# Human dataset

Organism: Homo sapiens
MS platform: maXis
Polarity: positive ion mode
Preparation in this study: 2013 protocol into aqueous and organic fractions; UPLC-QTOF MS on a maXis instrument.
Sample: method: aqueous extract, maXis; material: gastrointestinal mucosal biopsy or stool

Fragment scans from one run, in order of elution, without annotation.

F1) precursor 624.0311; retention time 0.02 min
622.0281 999
540.0046 127
477.9883 70
558.0148 45
624.0316 38
475.9940 35
455.9859 26
393.9684 25
413.9764 25
415.9746 22
541.0102 22
331.9532 17
351.9616 16
457.9810 12

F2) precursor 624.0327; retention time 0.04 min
622.0281 999
540.0048 119
558.0172 58
477.9884 47
475.9902 34
624.0335 32
393.9684 24
455.9839 19
413.9755 17
541.0101 17
331.9536 17
415.9718 15
351.9596 15

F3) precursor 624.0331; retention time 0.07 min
622.0286 999
540.0049 106
477.9879 47
558.0155 40
475.9913 35
393.9711 34
624.0347 29
455.9861 26
415.9714 22
541.0057 21
413.9768 19
331.9525 18
351.9604 12
269.9353 11

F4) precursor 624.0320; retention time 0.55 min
622.0284 999
540.0065 123
477.9890 56
558.0153 42
475.9926 36
393.9721 35
455.9865 25
624.0296 25
413.9755 21
541.0082 17
287.9451 17
415.9684 17
331.9539 15
351.9601 14

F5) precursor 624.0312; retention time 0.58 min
622.0283 999
540.0046 126
477.9866 54
558.0156 41
393.9694 35
475.9939 31
455.9851 29
624.0305 23
541.0033 21
413.9758 19
415.9713 18
331.9545 15
289.9415 11

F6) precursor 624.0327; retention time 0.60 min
622.0284 999
540.0049 142
477.9885 52
558.0152 43
455.9844 33
393.9705 32
624.0313 30
475.9919 28
413.9744 25
541.0035 22
351.9611 18
415.9711 17
331.9537 16
289.9423 11

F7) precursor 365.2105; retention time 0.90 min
262.1394 999
157.0981 543
147.1139 375
185.0934 368
185.1650 329
152.0541 320
130.0852 269
333.1728 194
284.1271 159
213.1606 156
343.1662 151
187.0703 150
256.1253 145
141.1003 144

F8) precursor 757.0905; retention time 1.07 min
644.0100 999
645.0130 262
136.0741 124
603.0312 51
658.9694 51
504.0376 51
658.3718 47
711.9296 46
619.0094 44
719.9748 44
373.9634 42
436.0421 42
404.3852 41
648.4871 41

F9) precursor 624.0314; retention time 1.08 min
622.0286 999
540.0047 142
477.9882 45
558.0140 45
475.9943 38
393.9717 30
624.0319 26
455.9852 26
541.0069 20
413.9776 19
415.9720 16
353.9573 11
331.9542 10
457.9809 10

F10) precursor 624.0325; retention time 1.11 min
622.0283 999
540.0056 140
558.0156 51
477.9884 40
475.9914 32
393.9697 29
624.0327 26
455.9848 24
331.9535 19
541.0046 18
415.9715 16
413.9754 15

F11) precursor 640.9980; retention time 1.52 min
602.0257 999
458.2825 493
432.7031 472
393.9834 452
527.2881 438
474.8666 410
582.0086 410
268.9084 397
498.6545 383
230.8868 376
548.2448 376
295.9898 370
349.8828 370
400.2655 370

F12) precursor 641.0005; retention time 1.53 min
602.0262 999
502.9881 291
518.0609 268
595.7760 268
494.7124 263
560.0223 263
555.0178 256
581.4742 244
508.1342 240
432.9846 232
381.8675 228
454.0019 228
439.4273 220
354.9377 212

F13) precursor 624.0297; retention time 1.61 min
622.0280 999
540.0052 128
477.9871 48
558.0158 41
393.9697 29
475.9938 29
455.9861 27
624.0306 26
541.0081 25
415.9708 23
413.9791 21
331.9521 18
351.9587 13
353.9532 12

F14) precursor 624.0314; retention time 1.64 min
622.0285 999
540.0049 125
477.9879 57
558.0145 43
393.9697 26
624.0302 26
475.9913 26
455.9849 21
541.0056 19
331.9547 18
413.9767 17
415.9713 16
457.9793 11

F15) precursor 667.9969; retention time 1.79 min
622.0258 999
623.0283 260
539.9959 109
558.0187 59
415.9823 54
477.9911 44
540.1107 40
225.9478 40
334.1455 39
345.8256 38
534.7633 37
556.7677 37
340.9318 36
152.0574 35

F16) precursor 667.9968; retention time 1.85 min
622.0276 999
623.0302 151
540.0031 117
475.9799 39
624.0154 36
393.9719 33
602.0332 33
467.3204 31
478.9907 30
541.0212 30
522.4233 29
555.7261 29
356.0898 29
566.3372 29

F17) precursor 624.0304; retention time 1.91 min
622.0283 999
540.0051 119
477.9875 46
558.0140 45
393.9697 33
475.9926 33
624.0319 30
455.9868 29
541.0101 24
415.9720 21
413.9759 16
331.9531 12
289.9449 12
291.9375 11

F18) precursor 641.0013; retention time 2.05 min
602.0261 999
466.8899 527
380.1193 396
582.0066 375
227.9626 315
269.9438 310
336.9490 310
585.7578 310
439.7276 304
355.9281 293
400.3808 293
537.2838 293
603.0206 293
388.3819 288

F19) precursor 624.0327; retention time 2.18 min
622.0283 999
540.0052 132
477.9878 55
558.0144 40
475.9920 33
393.9686 31
455.9848 29
541.0071 25
624.0325 24
413.9766 22
415.9733 21
331.9549 21
291.9388 12
351.9602 12

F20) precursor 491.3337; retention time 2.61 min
257.1628 999
258.1669 335
293.3387 109
360.0250 109
316.3236 103
305.3589 99
293.7513 96
152.0601 95
385.1256 92
120.0754 89
112.0832 88
341.2296 88
281.9574 86
408.8799 86

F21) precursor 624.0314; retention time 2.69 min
622.0280 999
540.0041 140
477.9865 49
558.0170 43
455.9884 32
624.0333 30
393.9691 27
415.9702 24
475.9925 22
541.0079 22
331.9543 21
413.9766 19
351.9603 12

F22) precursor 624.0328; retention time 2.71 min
622.0281 999
540.0049 127
477.9885 46
558.0154 37
624.0284 37
393.9698 29
455.9867 23
475.9939 22
331.9526 21
415.9706 20
541.0046 19
413.9760 15
457.9826 14
289.9413 14

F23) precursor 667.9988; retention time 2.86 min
622.0271 999
623.0345 229
540.0095 141
624.0416 84
415.9665 76
477.9873 68
621.9092 67
227.9957 63
478.0181 62
382.8715 62
519.9287 62
601.6682 62
145.0956 61
584.6935 61

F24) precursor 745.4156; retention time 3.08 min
745.4188 999
253.1657 193
243.1367 161
382.2124 143
700.3856 143
225.1317 138
705.9689 121
399.2335 120
481.2584 112
347.1925 109
538.3358 107
526.0636 104
239.1576 101
657.8453 101

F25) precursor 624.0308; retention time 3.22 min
622.0286 999
540.0040 140
477.9880 55
558.0129 47
393.9697 33
475.9933 32
624.0298 31
455.9849 29
413.9759 23
331.9539 18
415.9695 14
541.0079 11

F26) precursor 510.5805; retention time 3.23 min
175.1202 999
110.0719 692
488.2818 682
136.0761 493
337.2043 472
209.1022 415
248.1123 394
304.1629 383
266.1200 313
129.1047 305
201.0854 294
287.1340 286
269.1225 280
493.2407 269

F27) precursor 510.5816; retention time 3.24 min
110.0708 999
136.0739 770
102.0552 445
488.2762 401
417.2428 352
304.1605 292
175.1194 288
173.0932 285
394.1918 281
365.1928 274
157.1331 255
287.1355 253
319.1508 249
337.1942 231

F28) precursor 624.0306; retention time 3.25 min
622.0281 999
540.0042 123
477.9888 53
558.0151 46
393.9688 38
624.0312 35
455.9863 34
475.9912 33
351.9616 19
413.9766 19
415.9703 17
331.9543 15
457.9793 14
541.0045 13

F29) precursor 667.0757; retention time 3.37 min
622.0278 999
129.1011 158
624.0414 129
558.0024 121
623.0280 97
317.8618 85
350.1845 85
455.1901 85
173.1271 83
540.0137 82
191.0923 80
605.8300 80
504.4711 79
620.6743 79

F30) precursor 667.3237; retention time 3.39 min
622.0240 999
623.0283 247
129.1043 181
539.9986 145
628.2458 143
475.9251 125
477.9994 113
359.1645 112
591.7651 112
643.2216 107
462.8221 103
449.3618 99
485.9591 96
567.8723 93

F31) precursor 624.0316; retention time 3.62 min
622.0286 999
540.0058 132
477.9903 52
558.0129 49
475.9918 29
624.0310 29
393.9707 29
455.9882 23
331.9526 20
541.0101 17
413.9740 16
415.9717 15
289.9421 13
351.9589 11

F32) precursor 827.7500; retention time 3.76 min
129.1022 999
213.0852 271
244.1283 196
226.1183 187
217.0833 142
216.1340 134
240.1337 117
187.1430 109
391.2064 96
355.1620 92
344.1254 92
543.2734 88
195.1099 85
130.1052 85

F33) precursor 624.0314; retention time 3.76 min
622.0286 999
540.0059 116
558.0129 48
477.9894 35
624.0353 32
393.9691 28
129.1017 25
475.9934 24
455.9856 21
541.0046 21
413.9746 21
415.9695 20
351.9598 13
331.9530 11

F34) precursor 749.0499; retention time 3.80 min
129.1007 999
226.1198 430
533.2491 251
657.2855 249
705.9778 242
404.2135 209
622.0404 204
344.1231 191
183.1459 184
244.1311 179
213.0856 163
112.0705 160
268.1256 155
110.0674 146

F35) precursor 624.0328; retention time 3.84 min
622.0281 999
540.0037 104
477.9885 44
558.0152 36
129.1023 24
624.0299 23
455.9851 23
475.9930 21
413.9767 19
415.9740 18
393.9687 17
541.0070 17
331.9527 16
226.1197 11

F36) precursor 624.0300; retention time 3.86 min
622.0283 999
540.0046 118
558.0161 58
477.9865 50
475.9928 31
393.9695 29
455.9868 26
415.9728 25
413.9766 24
541.0064 23
129.1025 22
624.0307 22
351.9598 16
331.9549 15

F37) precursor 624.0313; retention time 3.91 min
622.0287 999
540.0051 131
477.9905 56
558.0159 53
475.9928 34
393.9703 33
455.9880 28
624.0327 24
413.9770 23
415.9724 21
331.9548 21
129.1023 17
541.0065 16
351.9636 14

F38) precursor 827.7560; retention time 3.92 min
129.1022 999
240.1357 209
213.0862 201
244.1306 199
226.1177 193
106.0498 167
183.1476 147
619.3023 147
373.1678 138
130.1071 135
344.1311 118
424.2150 109
821.9094 107
185.0922 105

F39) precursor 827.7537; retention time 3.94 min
129.1020 999
226.1153 379
217.0822 189
185.0909 154
355.1643 151
258.1071 148
415.1645 145
244.1301 144
656.3683 136
240.1322 136
544.1976 136
130.1054 133
187.1432 101
183.1478 98

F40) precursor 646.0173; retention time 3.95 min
644.0029 999
129.1036 295
622.0345 200
639.3389 161
389.7048 159
508.5692 159
252.8980 155
591.2424 151
96.0517 149
190.0043 149
482.5824 147
152.0561 145
167.0848 145
574.0688 139

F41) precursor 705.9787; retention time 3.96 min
129.1020 999
244.1269 417
213.0846 384
226.1172 376
185.0932 286
625.2983 267
240.1322 257
211.1388 236
520.2509 225
212.1037 217
102.0571 210
203.1240 210
217.0758 204
585.2549 197

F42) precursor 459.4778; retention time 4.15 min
237.1226 999
110.0710 934
136.0747 682
235.1190 656
207.1226 406
195.0882 324
200.1021 321
166.0625 287
120.0788 285
257.1417 274
225.1005 256
382.1959 239
212.1166 230
382.1495 222

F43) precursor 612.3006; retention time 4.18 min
237.1228 999
265.1149 549
238.1294 416
110.0695 344
235.1199 324
147.1140 310
129.1017 292
336.1752 234
364.1948 227
400.1501 227
266.1204 216
485.7181 196
516.2505 194
524.2618 194

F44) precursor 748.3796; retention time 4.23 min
203.1010 999
318.1309 463
172.1059 352
396.2230 319
283.1411 310
226.1151 296
730.3734 275
185.0918 270
110.0729 238
622.0321 231
508.2621 204
564.2737 189
234.1248 174
601.3254 167

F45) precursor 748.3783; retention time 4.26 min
203.1022 999
172.1053 238
204.1017 192
445.2540 176
564.2801 174
226.1179 173
235.1198 157
705.9826 150
300.1269 149
573.3303 149
185.0905 135
127.0856 127
213.0898 124
397.2183 124

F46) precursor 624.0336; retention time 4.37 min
622.0289 999
540.0045 138
477.9889 51
558.0165 50
455.9877 32
393.9709 30
624.0314 27
415.9735 26
475.9929 25
541.0062 22
331.9529 15
413.9745 14
289.9438 13

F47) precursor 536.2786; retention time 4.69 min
251.1196 999
120.0801 731
206.0992 622
446.2601 435
207.1089 348
248.1618 332
282.1416 280
181.0962 275
349.2062 258
158.0941 240
252.1246 234
447.2630 221
279.1154 218
233.1613 213

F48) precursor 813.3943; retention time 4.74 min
216.0976 999
344.1564 427
256.1404 334
284.1289 330
605.2684 274
156.0782 240
450.2029 216
213.0840 207
397.2169 198
622.0425 188
199.0721 187
606.2722 181
101.0711 169
110.0689 156

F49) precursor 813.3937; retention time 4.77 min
216.0970 999
605.2723 619
284.1327 594
105.0639 519
156.0750 451
181.0603 408
397.2281 381
344.1544 371
213.0883 370
256.1418 362
395.1633 351
380.1662 341
478.2011 341
110.0720 324

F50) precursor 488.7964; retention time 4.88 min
129.1018 999
169.1336 550
183.1477 540
217.1358 493
342.2357 372
292.1630 326
245.1873 296
136.0761 277
211.1443 254
256.1631 236
254.1503 234
124.1104 199
391.2299 190
104.0535 183

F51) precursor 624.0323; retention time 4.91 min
622.0281 999
540.0046 129
477.9874 55
558.0149 39
393.9695 39
475.9922 38
455.9836 36
624.0334 32
541.0090 23
413.9731 22
331.9532 18
415.9726 18
289.9430 11
351.9592 11

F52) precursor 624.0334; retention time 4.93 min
622.0281 999
540.0042 138
477.9878 56
558.0129 46
393.9695 43
475.9924 35
415.9711 30
455.9872 29
624.0322 27
413.9758 23
541.0084 20
331.9557 19
351.9603 16
333.9483 15

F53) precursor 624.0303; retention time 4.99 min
622.0292 999
540.0052 112
558.0171 52
477.9883 52
475.9928 35
393.9689 34
624.0337 26
413.9767 23
415.9727 22
541.0082 21
455.9856 17
331.9520 17
478.9849 14
351.9594 14

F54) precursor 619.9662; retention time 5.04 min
540.0056 999
477.9870 392
558.0144 326
393.9701 251
455.9895 230
475.9923 214
413.9753 144
331.9542 130
351.9593 95
201.1217 94
415.9704 91
541.0076 87
353.9555 79
395.9682 78

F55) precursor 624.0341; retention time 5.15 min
622.0286 999
540.0068 117
477.9887 54
558.0156 42
393.9713 34
475.9933 30
455.9882 28
413.9771 28
624.0384 25
331.9527 19
541.0084 18
351.9592 15
415.9719 14
269.9348 12

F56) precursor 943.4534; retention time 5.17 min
318.1640 999
199.1058 502
279.1174 409
465.2180 366
330.1747 354
495.2057 319
251.1249 314
608.2881 293
626.2881 262
282.1411 250
120.0823 240
627.2846 231
261.1637 224
592.2963 219

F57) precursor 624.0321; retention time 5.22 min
622.0282 999
540.0046 151
477.9893 70
558.0142 51
393.9698 39
475.9935 39
455.9844 36
624.0335 26
415.9739 26
413.9793 23
541.0076 21
331.9537 19
351.9589 17
289.9439 16

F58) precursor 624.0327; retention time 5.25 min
622.0287 999
540.0046 119
477.9878 61
558.0168 47
455.9837 36
393.9703 36
475.9905 27
624.0333 21
413.9741 18
415.9695 17
331.9537 16
289.9430 14
541.0075 14
351.9603 13

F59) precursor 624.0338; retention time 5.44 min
622.0291 999
540.0053 130
477.9865 52
558.0165 46
393.9706 34
455.9846 28
475.9911 28
624.0350 26
541.0074 20
415.9731 18
289.9431 17
351.9600 16
413.9763 16
373.9610 13

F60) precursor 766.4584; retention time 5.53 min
129.1018 999
120.0817 778
136.0758 568
201.1203 541
155.0819 332
130.0632 322
240.0990 320
532.5386 289
453.7982 272
632.2835 272
358.1568 260
156.0792 239
242.1350 235
215.1364 229
